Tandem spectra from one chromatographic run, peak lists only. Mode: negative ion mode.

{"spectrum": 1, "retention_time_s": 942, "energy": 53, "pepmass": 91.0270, "mzs": [66.860, 52.485, 56.221, 82.688, 62.813, 50.057], "intensities": [10000, 9766, 9541, 9351, 8589, 8213]}

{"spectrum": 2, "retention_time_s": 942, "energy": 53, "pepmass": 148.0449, "mzs": [61.988, 91.989, 145.753, 111.931], "intensities": [10000, 9878, 9336, 9263]}

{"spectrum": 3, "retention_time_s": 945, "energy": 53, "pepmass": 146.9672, "mzs": [61.988], "intensities": [10000]}

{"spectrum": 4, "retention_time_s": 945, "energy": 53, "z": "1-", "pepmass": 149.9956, "mzs": [110.595, 149.996, 56.186, 64.062, 99.418, 78.324, 53.049], "intensities": [10000, 9282, 8247, 7861, 7373, 7227, 6304]}

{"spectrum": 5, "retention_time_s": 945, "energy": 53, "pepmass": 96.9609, "mzs": [96.961, 79.958, 78.959, 91.988], "intensities": [10000, 3691, 1836, 189]}

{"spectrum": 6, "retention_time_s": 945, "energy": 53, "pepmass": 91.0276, "mzs": [59.766, 72.150, 54.794, 67.031, 68.987], "intensities": [10000, 9922, 8457, 8115, 8105]}

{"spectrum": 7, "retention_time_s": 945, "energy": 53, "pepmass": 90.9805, "mzs": [78.859, 84.513, 73.527, 69.654, 57.518, 77.314, 54.428, 60.036], "intensities": [10000, 9575, 8975, 8906, 8799, 8584, 8159, 7876]}

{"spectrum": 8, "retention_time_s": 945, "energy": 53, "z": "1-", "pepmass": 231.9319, "mzs": [99.927, 124.580, 133.950, 117.968, 51.139, 90.566], "intensities": [10000, 6094, 5972, 5762, 5039, 5010]}

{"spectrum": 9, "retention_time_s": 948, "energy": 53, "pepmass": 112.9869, "mzs": [68.996, 112.987], "intensities": [10000, 318]}

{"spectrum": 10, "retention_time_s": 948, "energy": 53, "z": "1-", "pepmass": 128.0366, "mzs": [128.037, 91.989, 93.601, 50.717, 107.604, 62.995], "intensities": [10000, 884, 839, 748, 674, 571]}

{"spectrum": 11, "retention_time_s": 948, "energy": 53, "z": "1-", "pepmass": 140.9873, "mzs": [116.213, 84.979, 90.084, 98.050, 60.548, 51.188, 53.659], "intensities": [10000, 9658, 8135, 8125, 8115, 7368, 6714]}

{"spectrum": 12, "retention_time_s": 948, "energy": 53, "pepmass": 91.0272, "mzs": [83.492, 86.334, 54.480, 50.534, 52.411], "intensities": [10000, 8892, 8555, 7852, 7173]}

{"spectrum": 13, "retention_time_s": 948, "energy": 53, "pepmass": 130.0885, "mzs": [61.988, 122.927, 91.992, 114.095], "intensities": [10000, 781, 734, 671]}

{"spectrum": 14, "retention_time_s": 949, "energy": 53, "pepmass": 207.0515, "mzs": [56.040], "intensities": [10000]}

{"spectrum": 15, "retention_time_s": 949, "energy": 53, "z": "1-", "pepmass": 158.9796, "mzs": [104.988, 77.058, 108.406, 58.442, 68.286, 56.198, 65.678], "intensities": [10000, 5171, 5142, 5020, 4861, 4856, 4697]}

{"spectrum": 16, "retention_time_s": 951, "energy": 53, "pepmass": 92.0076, "mzs": [67.200, 70.794, 70.901], "intensities": [10000, 9624, 9360]}

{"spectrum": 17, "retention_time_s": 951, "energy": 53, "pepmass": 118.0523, "mzs": [74.025, 118.053, 72.009, 79.518, 105.745, 56.860, 64.709], "intensities": [10000, 4341, 3506, 2440, 2384, 2305, 1913]}

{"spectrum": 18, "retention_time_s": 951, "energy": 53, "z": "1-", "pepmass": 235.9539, "mzs": [61.988, 91.871, 109.852, 225.826, 175.210, 182.097], "intensities": [10000, 630, 584, 559, 508, 496]}

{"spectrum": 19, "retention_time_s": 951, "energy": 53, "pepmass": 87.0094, "mzs": [87.010, 55.793, 50.106, 53.459], "intensities": [10000, 8496, 8237, 8218]}

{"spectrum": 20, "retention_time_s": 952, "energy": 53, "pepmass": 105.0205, "mzs": [59.014, 91.989, 83.673, 69.722, 78.549, 70.588, 56.783, 61.688], "intensities": [10000, 2065, 1009, 1002, 968, 865, 862, 827]}

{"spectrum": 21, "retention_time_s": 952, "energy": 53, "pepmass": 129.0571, "mzs": [84.944, 91.991, 65.980, 51.082], "intensities": [10000, 2124, 1388, 1309]}

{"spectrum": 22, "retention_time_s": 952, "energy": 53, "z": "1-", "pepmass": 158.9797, "mzs": [61.988, 103.991, 141.869, 144.425, 132.211, 116.621, 134.465, 65.553, 60.207], "intensities": [10000, 5464, 3425, 3269, 3108, 2571, 2452, 2394, 2314]}

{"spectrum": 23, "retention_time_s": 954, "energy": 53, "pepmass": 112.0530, "mzs": [112.053, 109.277, 61.868, 74.399], "intensities": [10000, 343, 247, 245]}

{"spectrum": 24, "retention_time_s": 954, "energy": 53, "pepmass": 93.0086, "mzs": [93.011, 86.712, 71.189, 74.771, 64.938, 51.743], "intensities": [10000, 8696, 7876, 7285, 7139, 6631]}

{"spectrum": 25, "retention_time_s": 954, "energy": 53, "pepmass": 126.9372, "mzs": [82.946, 50.034, 93.071], "intensities": [10000, 806, 770]}

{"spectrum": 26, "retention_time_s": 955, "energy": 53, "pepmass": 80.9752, "mzs": [70.410, 59.265, 55.374], "intensities": [10000, 8394, 7998]}

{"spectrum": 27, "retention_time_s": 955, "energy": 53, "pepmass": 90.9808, "mzs": [82.860, 54.562], "intensities": [10000, 7983]}

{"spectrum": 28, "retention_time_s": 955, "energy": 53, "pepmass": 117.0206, "mzs": [73.030, 117.021, 99.927, 76.286, 68.853], "intensities": [10000, 2883, 1682, 1581, 1453]}

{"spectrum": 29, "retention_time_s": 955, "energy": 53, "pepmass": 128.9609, "mzs": [84.944, 124.455, 99.402, 65.214, 123.221, 77.409, 95.774, 51.322], "intensities": [10000, 1683, 1682, 1522, 1510, 1357, 1334, 1098]}

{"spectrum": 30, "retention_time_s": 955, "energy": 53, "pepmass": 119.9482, "mzs": [61.988, 106.775, 69.045, 74.115, 69.861, 62.157], "intensities": [10000, 1290, 1226, 1177, 1037, 985]}

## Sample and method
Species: Mus musculus
Instrument: Thermo Q Exactive Orbitrap
Dose: 3 µg per mouse
Material: duodenum intestinal content
Treatment: intracerebroventricular leptin
Time: 4 h after injection
Sample: treatment group: Leptin; sample source: Intestinal content
Title: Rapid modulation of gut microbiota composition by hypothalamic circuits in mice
